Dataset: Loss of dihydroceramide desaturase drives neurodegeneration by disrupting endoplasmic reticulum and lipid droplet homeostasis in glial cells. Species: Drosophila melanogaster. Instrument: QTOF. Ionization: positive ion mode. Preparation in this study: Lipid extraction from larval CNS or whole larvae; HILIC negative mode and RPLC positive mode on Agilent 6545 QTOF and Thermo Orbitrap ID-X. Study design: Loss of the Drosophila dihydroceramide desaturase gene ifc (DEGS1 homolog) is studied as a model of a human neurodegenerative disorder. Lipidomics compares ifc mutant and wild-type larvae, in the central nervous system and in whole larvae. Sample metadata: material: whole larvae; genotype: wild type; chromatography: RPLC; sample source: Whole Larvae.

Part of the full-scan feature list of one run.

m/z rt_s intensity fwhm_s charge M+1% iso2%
680.582 1216 1.9e3 12 - - -
614.572 1216 1.7e3 6 - - -
413.267 1216 1.4e3 46 - - -
635.500 1217 2.9e3 6 1 38 -
685.538 1217 1.6e3 13 - - -
579.535 1217 1.5e3 6 - - -
82.945 1217 1.3e3 49 - - -
645.542 1220 1.7e3 4 - - -
758.221 1221 5.0e3 5 1 73 61
624.629 1224 4.4e3 9 1 55 -
93.037 1224 2.0e3 11 - - -
706.599 1225 1.6e3 6 - - -
110.009 1225 1.4e3 7 - - -
698.254 1226 1.6e3 5 - - -
945.808 1230 2.0e3 5 - - -
288.922 1230 1.5e3 87 - - -
946.811 1231 1.5e3 5 - - -
149.023 1232 1.4e3 60 - - -
211.194 1232 1.3e3 17 - - -
661.537 1233 3.6e3 7 1 44 -
526.432 1233 1.4e3 193 - - -
656.582 1233 3.8e3 7 1 43 -
677.511 1235 1.6e3 7 1 48 -
123.089 1236 1.8e3 11 - - -
760.862 1241 1.8e3 7 - - -
132.138 1241 1.5e3 55 - - -
704.528 1246 1.3e3 17 - - -
682.598 1247 5.6e3 7 1 51 -
766.691 1247 1.7e3 7 1 62 -
687.553 1247 4.8e3 8 1 58 -
703.527 1247 2.5e3 7 - - -
749.547 1249 4.4e3 6 - - -
771.605 1249 1.5e3 5 - - -
744.591 1250 4.5e3 6 1 58 23
765.523 1250 2.0e3 6 1 67 -
657.585 1250 1.9e3 6 - - -
727.566 1250 1.5e3 6 1 69 -
274.156 1250 1.3e3 10 - - -
276.196 1252 1.4e3 9 - - -
708.613 1253 6.2e3 13 1 56 -
729.543 1253 3.1e3 13 - - -
713.569 1254 5.0e3 13 1 58 -
216.923 1255 1.7e3 149 - - -
551.388 1256 8.3e3 10 - - -
129.102 1256 1.4e3 141 - - -
552.392 1257 3.6e3 10 1 28 -
730.547 1259 1.8e3 17 - - -
792.707 1259 1.9e3 12 - - -
647.560 1260 6.8e3 6 1 42 -
832.240 1261 2.5e3 6 - - -
663.533 1261 2.3e3 7 1 43 -
642.602 1261 2.0e3 6 1 45 -
607.565 1261 1.4e3 6 - - -
833.240 1262 2.4e3 5 1 85 47
772.273 1263 2.0e3 6 - - -
773.274 1263 1.8e3 5 - - -
774.272 1263 1.5e3 5 - - -
755.560 1264 1.9e3 15 - - -
740.587 1265 2.1e3 11 - - -
734.630 1265 3.6e3 13 1 50 -
739.584 1266 2.9e3 18 - - -
696.614 1267 1.4e3 12 - - -
788.894 1271 5.5e3 7 1 61 18
737.568 1271 1.7e3 2 - - -
90.977 1273 2.6e3 121 - - -
685.617 1274 5.2e3 5 1 26 -
754.692 1274 2.5e3 6 1 54 -
705.543 1274 4.5e3 6 1 43 -
689.569 1275 9.0e3 6 1 45 14
768.707 1275 3.5e3 6 1 54 -
800.716 1276 3.8e3 6 - - -
721.577 1276 2.3e3 7 1 59 -
699.596 1276 2.4e3 6 1 51 -
786.700 1276 1.8e3 7 1 48 -
737.556 1276 1.7e3 7 - - -
801.719 1277 2.0e3 6 - - -
717.591 1278 1.9e3 13 - - -
732.562 1279 3.6e3 13 1 44 -
780.707 1285 2.8e3 14 1 58 -
731.559 1286 6.1e3 14 - - -
794.722 1286 4.2e3 14 1 56 20
123.087 1286 1.5e3 10 - - -
123.089 1287 2.0e3 81 - - -
757.574 1290 6.2e3 13 1 52 24
806.722 1290 2.5e3 13 1 53 -
820.738 1291 3.7e3 16 1 64 23
764.662 1292 1.9e3 11 - - -
698.629 1293 1.7e3 10 1 49 -
846.291 1294 2.7e3 5 1 70 62
846.753 1294 2.0e3 12 1 67 -
762.660 1294 6.1e3 14 1 61 -
907.259 1295 1.5e3 4 1 77 -
767.615 1295 6.3e3 14 1 46 -
783.590 1295 3.1e3 16 1 59 -
906.258 1295 1.6e3 6 - - -
729.600 1297 2.0e3 14 1 57 -
100.076 1297 1.7e3 59 - - -
793.631 1298 1.5e3 13 - - -
724.644 1299 2.2e3 14 - - -
85.910 1299 1.9e3 53 - - -
750.660 1308 1.7e3 13 1 65 -
733.574 1311 9.6e3 5 1 44 17
796.738 1311 8.8e3 5 1 56 16
768.707 1311 2.3e3 5 1 55 -
753.671 1311 1.9e3 6 - - -
754.684 1311 1.8e3 5 - - -
782.723 1311 5.3e3 6 1 61 17
795.725 1313 1.9e3 6 - - -
779.686 1314 2.7e3 6 - - -
780.698 1314 2.3e3 7 1 42 -
808.738 1314 7.6e3 6 1 72 20
760.593 1314 6.4e3 6 1 43 -
794.722 1314 3.3e3 6 - - -
349.215 1315 2.0e3 185 - - -
848.769 1316 7.8e3 13 1 67 22
820.738 1316 1.9e3 14 1 65 -
785.605 1316 9.2e3 13 1 54 25
834.754 1316 5.2e3 13 1 61 -
805.702 1317 2.0e3 8 1 75 -
920.310 1319 2.7e3 5 1 80 81
796.650 1319 3.9e3 14 - - -
874.785 1320 2.7e3 13 - - -
790.692 1321 8.9e3 13 1 68 25
811.621 1321 4.0e3 14 1 59 -
875.788 1322 1.8e3 13 - - -
797.654 1325 1.3e3 14 - - -
795.647 1325 7.2e3 13 - - -
158.964 1326 1.5e3 310 - - -
860.769 1327 2.0e3 15 1 58 -
731.615 1327 2.8e3 10 1 46 -
726.661 1327 2.7e3 11 1 72 -
146.912 1328 1.4e3 61 - - -
837.636 1329 1.7e3 9 1 53 -
821.663 1329 3.0e3 8 1 60 -
773.607 1329 1.7e3 11 - - -
816.707 1330 3.4e3 9 1 67 -
836.767 1330 1.6e3 13 1 59 -
752.676 1330 3.9e3 7 1 49 25
757.631 1330 3.0e3 7 1 49 -
205.069 1331 1.7e3 107 - - -
160.180 1333 1.3e3 11 - - -
783.647 1334 1.6e3 15 - - -
778.691 1335 1.9e3 17 - - -
994.329 1341 3.0e3 5 1 100 100
875.695 1341 1.4e3 17 - - -
761.605 1342 9.2e3 5 1 47 20
781.703 1343 2.3e3 5 - - -
810.754 1343 9.8e3 5 1 55 17
782.717 1343 2.6e3 5 1 49 -
495.441 1343 1.6e3 6 - - -
870.740 1343 1.3e3 20 - - -
796.737 1344 3.7e3 5 1 74 -
822.754 1344 6.2e3 6 1 61 -
807.718 1344 3.7e3 6 - - -
808.733 1345 4.5e3 5 1 57 -
835.754 1345 2.4e3 6 - - -
521.452 1345 1.9e3 6 - - -
834.747 1347 4.5e3 6 - - -
821.731 1347 2.0e3 8 - - -
848.769 1347 5.9e3 6 1 55 -
833.733 1347 3.8e3 6 - - -
875.788 1347 1.5e3 7 - - -
888.801 1348 6.0e3 7 1 65 -
902.817 1349 9.8e3 6 1 59 23
839.652 1349 7.4e3 7 1 61 26
874.785 1349 2.4e3 8 - - -
859.750 1349 2.1e3 8 - - -
860.761 1350 2.0e3 7 1 55 -
845.739 1351 5.5e3 8 1 38 -
844.739 1352 7.1e3 7 - - -
865.667 1352 2.0e3 6 1 78 -
849.694 1353 4.4e3 7 1 67 -
928.832 1353 2.3e3 6 1 59 -
438.379 1353 1.3e3 97 - - -
252.228 1354 1.6e3 27 - - -
785.663 1356 3.1e3 12 - - -
759.647 1357 2.3e3 11 1 58 -
754.692 1358 3.7e3 11 1 54 18
801.638 1358 1.5e3 10 - - -
1068.348 1358 3.2e3 5 1 95 106
780.707 1359 5.1e3 11 1 61 -
786.666 1359 1.9e3 11 - - -
918.702 1359 1.3e3 4 - - -
896.770 1360 5.1e3 6 1 70 -
980.863 1360 1.7e3 6 1 69 -
901.725 1361 3.9e3 6 1 67 60
917.699 1361 2.0e3 7 - - -
806.723 1361 3.6e3 14 1 64 -
811.678 1361 2.3e3 13 - - -
123.088 1361 2.2e3 48 - - -
898.773 1362 3.1e3 11 - - -
919.703 1362 1.6e3 9 - - -
904.726 1363 1.7e3 12 - - -
789.636 1370 3.5e3 5 1 56 -
838.785 1371 6.9e3 5 1 59 19
824.766 1371 2.8e3 7 - - -
835.749 1371 5.0e3 6 - - -
549.486 1371 2.0e3 5 - - -
810.748 1371 1.3e3 7 1 57 -
836.764 1372 6.6e3 5 1 53 -
884.655 1372 2.1e3 6 1 68 -
857.636 1372 1.3e3 4 - - -
1143.367 1372 3.0e3 4 1 103 82
1142.367 1372 2.5e3 5 - - -
910.671 1372 1.5e3 6 - - -
876.801 1373 8.8e3 5 1 60 -
883.652 1373 1.3e3 4 - - -
861.765 1373 4.2e3 6 - - -
862.780 1374 5.6e3 6 1 52 -
932.855 1374 2.1e3 6 - - -
867.682 1374 5.5e3 7 1 56 24
902.816 1374 2.8e3 7 1 54 -
916.832 1375 6.0e3 6 1 67 -
888.793 1375 1.9e3 7 1 51 -
930.848 1375 9.4e3 6 1 67 -
887.780 1376 1.7e3 7 - - -
879.733 1377 1.6e3 8 - - -
158.964 1378 1.4e3 20 - - -
877.725 1379 8.1e3 6 1 65 -
956.863 1379 4.1e3 6 1 78 -
942.848 1379 3.1e3 6 1 61 -
893.698 1380 3.1e3 6 1 57 26
914.808 1380 1.4e3 3 - - -
787.678 1380 3.2e3 10 1 57 -
982.878 1380 2.4e3 6 1 74 -
898.785 1381 8.3e3 6 1 67 27
814.697 1381 2.4e3 11 - - -
919.714 1381 1.8e3 7 1 68 -
968.862 1381 1.5e3 6 1 77 -
903.740 1381 4.1e3 6 1 75 23
782.723 1382 6.4e3 10 1 54 18
808.738 1382 7.4e3 11 1 70 -
813.694 1383 4.3e3 10 - - -
839.710 1384 2.6e3 12 1 61 -
1217.386 1384 2.5e3 5 1 96 71
1216.386 1384 1.9e3 5 - - -
834.754 1386 4.0e3 14 - - -
926.800 1386 2.2e3 10 1 70 -
230.064 1386 1.4e3 35 - - -
364.234 1386 1.8e3 118 - - -
860.769 1389 1.4e3 17 - - -
801.694 1392 5.7e3 7 - - -
817.667 1392 1.6e3 9 1 58 -
880.830 1393 7.9e3 6 1 51 18
866.815 1393 5.4e3 6 1 56 19
802.698 1393 3.1e3 7 1 33 -
864.796 1394 7.3e3 6 1 51 -
863.781 1394 5.6e3 6 - - -
1290.403 1394 1.5e3 4 1 115 -
1292.403 1394 2.3e3 5 1 66 54
912.687 1394 2.3e3 5 1 56 -
885.668 1394 1.5e3 5 1 67 -
869.699 1395 9.5e3 6 1 60 28
904.832 1395 7.7e3 6 1 66 -
890.811 1395 5.2e3 6 1 54 -
889.796 1395 3.8e3 6 - - -
549.487 1395 1.4e3 3 - - -
930.847 1397 2.2e3 8 1 56 -
915.812 1397 1.4e3 4 - - -
958.879 1397 7.2e3 5 1 61 24
944.863 1397 4.6e3 6 1 63 -
895.712 1397 3.0e3 7 1 62 -
879.741 1398 9.0e3 6 1 63 21
916.825 1398 1.5e3 6 - - -
921.724 1398 1.5e3 11 1 61 -
900.801 1399 9.4e3 6 1 80 33
905.756 1399 4.3e3 6 1 52 21
984.894 1399 2.9e3 6 1 71 -
970.878 1399 1.6e3 6 1 88 -
123.089 1400 2.3e3 11 - - -
836.770 1400 9.0e3 9 1 64 -
842.728 1402 2.4e3 9 - - -
123.085 1402 1.6e3 6 - - -
815.709 1403 3.6e3 9 1 57 -
841.725 1403 3.6e3 9 - - -
831.684 1403 1.3e3 7 - - -
59.060 1403 1.3e3 3 - - -
862.785 1404 3.4e3 11 - - -
363.231 1405 4.1e3 242 - - -
867.740 1405 1.4e3 9 1 69 -
830.728 1412 3.3e3 7 1 36 -
845.699 1412 1.6e3 5 - - -
274.156 1412 1.6e3 19 - - -
906.848 1413 6.5e3 5 1 66 -
892.827 1413 4.5e3 5 - - -
895.850 1413 4.0e3 7 1 30 -
891.812 1413 3.2e3 7 - - -
940.718 1413 1.3e3 3 - - -
908.863 1413 8.6e3 7 1 65 25
871.715 1413 6.2e3 5 1 60 23
829.725 1413 5.9e3 5 - - -
919.849 1413 1.4e3 8 - - -
897.732 1414 3.3e3 6 1 70 35
917.828 1414 2.0e3 6 - - -
944.858 1414 1.3e3 9 1 59 -
946.879 1414 9.1e3 6 1 66 -
923.744 1414 2.0e3 5 1 63 -
986.910 1415 6.0e3 6 1 73 28
907.772 1415 5.5e3 6 1 63 26
929.828 1415 1.7e3 9 1 74 -
972.894 1415 3.7e3 6 1 68 32
712.690 1416 1.3e3 77 - - -
948.891 1417 3.0e3 13 - - -
123.090 1417 1.8e3 2 - - -
216.923 1419 1.3e3 14 - - -
82.945 1420 1.6e3 98 - - -
869.756 1420 1.5e3 8 1 78 -
864.801 1420 6.4e3 8 1 72 -
838.785 1420 8.0e3 9 1 54 21
843.741 1420 2.2e3 8 - - -
890.816 1421 1.7e3 14 - - -
540.535 1428 1.5e3 102 - - -
344.232 1428 1.4e3 10 - - -
948.895 1429 5.5e3 5 1 59 -
922.879 1429 4.9e3 6 1 63 23
883.772 1429 4.2e3 5 1 71 21
899.753 1429 1.4e3 3 - - -
962.910 1430 7.6e3 5 1 65 25
936.894 1430 6.0e3 6 1 68 31
857.756 1430 2.8e3 7 1 70 -
974.910 1430 2.6e3 6 1 72 -
910.792 1430 1.5e3 7 - - -
988.926 1430 3.3e3 7 1 84 26
931.847 1430 1.5e3 7 - - -
909.788 1431 2.3e3 7 - - -
502.320 1432 1.7e3 54 - - -
930.847 1432 1.4e3 8 - - -
893.833 1436 1.4e3 13 - - -
441.298 1436 1.4e3 33 - - -
866.817 1437 3.1e3 11 1 66 -
123.087 1437 2.2e3 26 - - -
93.037 1438 1.6e3 152 - - -
681.489 1440 1.4e3 146 - - -
624.636 1441 1.5e3 125 - - -
388.262 1442 1.6e3 49 - - -
885.787 1444 2.9e3 5 1 61 -
906.848 1445 5.5e3 6 1 71 -
964.926 1445 5.2e3 6 1 68 -
950.910 1445 3.6e3 6 1 66 -
932.863 1445 1.9e3 10 1 78 -
990.942 1445 2.1e3 6 1 58 -
806.796 1448 1.4e3 4 - - -
894.848 1450 3.0e3 9 1 61 -
97.064 1451 1.5e3 5 - - -
920.864 1453 1.6e3 9 1 74 -
432.286 1454 1.4e3 79 - - -
123.089 1455 2.0e3 8 - - -
488.394 1457 1.8e3 199 - - -
992.958 1458 5.4e3 6 1 70 29
978.942 1458 3.6e3 6 1 71 31
913.819 1458 2.4e3 5 1 60 -
960.894 1458 1.5e3 10 1 75 -
934.879 1459 2.0e3 9 - - -
935.880 1460 1.7e3 9 - - -
834.827 1462 1.8e3 4 1 63 -
274.157 1462 1.4e3 14 - - -
123.087 1463 1.8e3 3 - - -
369.352 1463 2.4e3 9 - - -
586.504 1463 1.4e3 86 - - -
922.879 1464 3.1e3 8 1 61 -
572.487 1464 1.4e3 109 - - -
258.279 1464 1.4e3 81 - - -
1006.972 1465 1.3e3 10 - - -
639.658 1467 1.4e3 105 - - -
74.096 1468 1.7e3 40 - - -
936.894 1471 4.1e3 7 1 65 25
123.090 1471 2.2e3 4 - - -
122.054 1471 1.3e3 17 - - -
962.910 1471 1.6e3 7 1 73 -
493.408 1471 1.4e3 171 - - -
1020.989 1472 1.3e3 10 - - -
862.858 1475 2.3e3 5 - - -
951.913 1475 1.8e3 8 - - -
92.012 1475 1.6e3 83 - - -
863.861 1476 1.3e3 6 - - -
950.910 1477 2.3e3 8 - - -
395.257 1477 1.7e3 151 - - -
123.087 1478 2.1e3 11 - - -
276.196 1478 1.4e3 114 - - -
517.428 1479 1.3e3 150 - - -
502.411 1480 1.7e3 132 - - -
344.233 1481 1.6e3 10 - - -
964.926 1481 2.3e3 8 - - -
109.075 1482 1.7e3 92 - - -
965.929 1483 1.3e3 6 - - -
123.090 1487 2.2e3 5 - - -
891.893 1487 2.8e3 6 1 35 -
432.284 1487 1.3e3 11 - - -
628.551 1488 1.3e3 101 - - -
890.889 1489 4.1e3 5 - - -
344.233 1491 1.4e3 22 - - -
253.155 1491 1.4e3 23 - - -
681.490 1491 1.4e3 25 - - -
84.960 1492 1.8e3 103 - - -
512.416 1496 1.5e3 209 - - -
93.037 1500 1.4e3 21 - - -
402.285 1502 1.7e3 103 - - -
74.096 1502 1.5e3 33 - - -
290.269 1503 1.6e3 95 - - -
96.068 1505 1.5e3 3 - - -
